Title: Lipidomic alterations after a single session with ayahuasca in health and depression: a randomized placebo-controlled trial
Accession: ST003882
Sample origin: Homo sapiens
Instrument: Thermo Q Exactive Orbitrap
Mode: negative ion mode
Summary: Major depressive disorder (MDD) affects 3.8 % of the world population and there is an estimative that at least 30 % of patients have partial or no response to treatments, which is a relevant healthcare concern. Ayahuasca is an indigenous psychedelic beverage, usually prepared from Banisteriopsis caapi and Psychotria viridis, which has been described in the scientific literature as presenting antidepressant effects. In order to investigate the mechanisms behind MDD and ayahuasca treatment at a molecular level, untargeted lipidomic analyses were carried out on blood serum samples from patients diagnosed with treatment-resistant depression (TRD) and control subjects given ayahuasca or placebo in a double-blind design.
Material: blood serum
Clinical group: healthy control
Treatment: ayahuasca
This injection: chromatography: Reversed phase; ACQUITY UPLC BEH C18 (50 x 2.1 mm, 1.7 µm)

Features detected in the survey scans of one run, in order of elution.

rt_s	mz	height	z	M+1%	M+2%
11	205.0355	1.5e5	-	-	-
11	500.1519	1.0e5	-	-	-
11	233.1030	9.7e4	-	-	-
11	261.0617	8.4e4	-	-	-
11	317.1240	8.0e4	-	-	-
11	327.2540	6.9e4	-	-	-
11	115.0037	6.6e4	-	-	-
11	252.9243	1.2e5	-	-	-
11	591.1418	1.1e5	-	-	-
11	310.8933	8.5e4	-	-	-
11	271.9249	8.3e4	-	-	-
11	154.9187	7.6e4	-	-	-
11	211.9374	7.5e4	-	-	-
11	269.1395	7.3e4	-	-	-
12	262.9534	1.4e5	-	-	-
12	412.8403	1.4e5	-	-	-
12	117.0194	9.2e4	-	-	-
13	125.8999	2.4e5	-	-	-
13	259.0823	1.0e5	-	-	-
13	311.2956	8.4e4	-	-	-
13	227.0297	7.1e4	-	-	-
14	426.0537	8.1e4	-	-	-
15	300.2623	6.7e4	-	-	-
15	288.8924	6.7e4	-	-	-
16	125.9002	2.8e5	-	-	-
16	221.8005	1.4e5	-	-	-
16	334.8638	1.0e5	-	-	-
16	215.0561	8.1e4	-	-	-
16	111.0200	8.1e4	-	-	-
16	232.9340	7.9e4	-	-	-
16	364.9852	6.7e4	-	-	-
16	214.8327	1.3e5	-	-	-
16	312.7312	8.7e4	-	-	-
16	142.0121	8.1e4	-	-	-
17	223.0284	9.1e4	-	-	-
17	116.9345	7.4e4	-	-	-
17	147.9465	6.9e4	-	-	-
17	249.1497	6.8e4	-	-	-
18	233.9783	1.7e5	-	-	-
18	127.8973	9.9e4	-	-	-
18	350.8501	9.3e4	-	-	-
18	131.0350	8.2e4	-	-	-
19	551.7688	1.7e5	-	-	-
19	337.8933	1.5e5	-	-	-
19	467.3109	1.0e5	-	-	-
19	199.0528	1.0e5	-	-	-
19	413.8239	9.5e4	-	-	-
19	136.8916	8.6e4	-	-	-
19	139.0232	7.6e4	-	-	-
19	580.8105	7.4e4	-	-	-
19	446.8603	1.6e5	-	-	-
19	388.8795	1.2e5	-	-	-
19	236.9179	9.0e4	-	-	-
19	145.0870	8.4e4	-	-	-
19	410.8174	7.3e4	-	-	-
20	286.9286	1.8e5	-	-	-
20	502.8337	1.8e5	-	-	-
20	247.0821	8.9e4	-	-	-
20	370.8563	6.7e4	-	-	-
21	412.8244	2.6e5	-	-	-
21	350.8726	1.4e5	-	-	-
21	122.0329	7.4e4	-	-	-
22	509.8122	3.7e5	-	-	-
22	406.9362	3.0e5	-	-	-
22	358.9516	2.4e5	-	-	-
22	450.8432	1.8e5	-	-	-
22	435.8609	1.6e5	-	-	-
22	492.8484	1.6e5	-	-	-
22	232.9367	1.3e5	-	-	-
22	504.8307	1.2e5	-	-	-
22	212.8348	1.2e5	-	-	-
22	568.8283	1.1e5	-	-	-
22	523.8403	1.1e5	-	-	-
22	250.9353	8.7e4	-	-	-
22	343.1757	7.4e4	-	-	-
22	330.9557	4.2e5	-	-	-
22	510.8098	2.6e5	1	27	-
22	688.7128	1.6e5	-	-	-
22	394.8635	1.5e5	-	-	-
22	598.8209	1.4e5	-	-	-
22	630.7440	1.3e5	-	-	-
22	610.7896	1.2e5	-	-	-
22	550.8598	1.1e5	-	-	-
22	316.8861	8.5e4	-	-	-
22	353.8567	7.7e4	-	-	-
22	213.0770	7.1e4	-	-	-
22	339.2901	7.0e4	-	-	-
23	408.9329	1.4e5	-	-	-
23	275.9713	1.3e5	-	-	-
23	573.8046	9.8e4	-	-	-
23	253.1446	9.2e4	-	-	-
23	484.9134	8.9e4	-	-	-
23	329.1607	8.6e4	-	-	-
23	192.9585	7.9e4	-	-	-
23	303.1448	7.6e4	-	-	-
23	427.8528	7.3e4	-	-	-
23	215.1651	7.0e4	-	-	-
24	490.8514	2.8e5	1	27	-
24	522.8408	2.8e5	-	-	-
24	521.8434	1.9e5	-	-	-
24	172.9500	1.1e5	-	-	-
24	600.8188	1.0e5	-	-	-
24	414.8213	8.9e4	-	-	-
24	225.7959	8.7e4	-	-	-
24	375.1660	8.2e4	-	-	-
24	467.2866	7.0e4	-	-	-
24	237.9503	2.5e5	-	-	-
24	172.9656	1.2e5	-	-	-
24	378.9405	1.2e5	-	-	-
24	407.9357	8.7e4	-	-	-
24	689.7125	8.5e4	-	-	-
24	175.9542	7.4e4	-	-	-
25	550.7691	3.5e5	-	-	-
25	426.8526	3.0e5	-	-	-
25	310.9565	7.4e4	-	-	-
26	113.0609	1.0e5	-	-	-
26	472.8421	9.7e4	-	-	-
26	431.9912	8.0e4	-	-	-
27	629.7460	1.6e5	-	-	-
27	490.8012	1.4e5	-	-	-
27	232.9135	1.2e5	-	-	-
27	345.1554	7.4e4	-	-	-
27	254.9491	6.7e4	-	-	-
27	562.9975	6.6e4	-	-	-
27	471.8823	1.4e5	-	-	-
27	251.1484	7.3e4	-	-	-
27	297.9174	6.9e4	-	-	-
27	402.9952	6.9e4	-	-	-
27	116.0798	6.8e4	-	-	-
28	236.9531	2.6e5	-	-	-
28	125.9003	2.3e5	-	-	-
28	625.8399	8.4e4	-	-	-
28	690.7101	7.9e4	-	-	-
28	240.0590	7.7e4	-	-	-
28	343.1762	7.1e4	-	-	-
29	552.7663	1.6e5	-	-	-
30	436.8582	1.2e5	-	-	-
30	766.6903	1.1e5	-	-	-
30	187.1340	7.9e4	-	-	-
30	547.8630	2.3e5	1	30	-
30	375.8940	2.3e5	-	-	-
30	529.8519	1.1e5	-	-	-
30	296.9199	1.0e5	-	-	-
30	808.6463	7.8e4	-	-	-
31	470.8281	1.1e5	-	-	-
32	451.8749	2.6e5	1	48	-
32	458.0102	1.3e5	-	-	-
32	188.8975	2.3e5	-	-	-
32	376.9440	1.9e5	-	-	-
32	433.9552	1.7e5	-	-	-
32	190.8946	1.6e5	-	-	-
32	512.8385	1.4e5	-	-	-
32	381.0326	1.4e5	-	-	-
32	230.9347	1.3e5	-	-	-
32	489.2479	7.6e4	-	-	-
32	203.0233	7.0e4	-	-	-
32	213.1135	6.7e4	-	-	-
33	385.9705	1.9e5	1	33	-
34	376.8915	1.2e5	-	-	-
34	549.8604	8.1e4	-	-	-
35	307.9932	2.9e5	-	-	-
35	572.8052	2.2e5	-	-	-
35	453.8722	7.3e4	-	-	-
35	494.8282	1.2e5	-	-	-
35	332.8839	1.1e5	-	-	-
35	379.0549	6.7e4	-	-	-
35	513.8379	6.6e4	-	-	-
36	122.0329	6.7e4	-	-	-
38	130.9922	2.4e5	-	-	-
38	546.2590	1.6e5	-	-	-
38	405.2858	9.8e4	-	-	-
38	209.9690	3.7e5	-	-	-
38	172.9508	1.1e5	-	-	-
38	382.0292	1.0e5	-	-	-
38	543.2839	7.6e4	-	-	-
38	300.9122	7.0e4	-	-	-
38	154.9951	6.8e4	-	-	-
39	141.0110	1.6e5	-	-	-
39	142.0121	9.1e4	-	-	-
39	452.0722	8.8e4	-	-	-
39	147.9465	7.7e4	-	-	-
40	617.7370	2.4e5	2	59	-
41	224.0619	2.5e5	-	-	-
41	238.0774	1.5e5	-	-	-
41	307.0478	1.1e5	-	-	-
41	282.9481	8.7e4	-	-	-
41	329.1605	6.9e4	-	-	-
41	474.8538	1.9e5	-	-	-
41	336.9640	1.8e5	-	-	-
41	148.9701	1.5e5	-	-	-
41	336.9096	1.4e5	-	-	-
41	356.9768	1.2e5	-	-	-
41	316.9254	1.2e5	-	-	-
41	314.8734	9.9e4	-	-	-
41	256.9579	9.2e4	-	-	-
41	194.9398	7.3e4	-	-	-
42	414.8868	1.9e5	-	-	-
42	396.9306	1.9e5	-	-	-
42	255.9605	1.2e5	-	-	-
42	172.9511	9.7e4	-	-	-
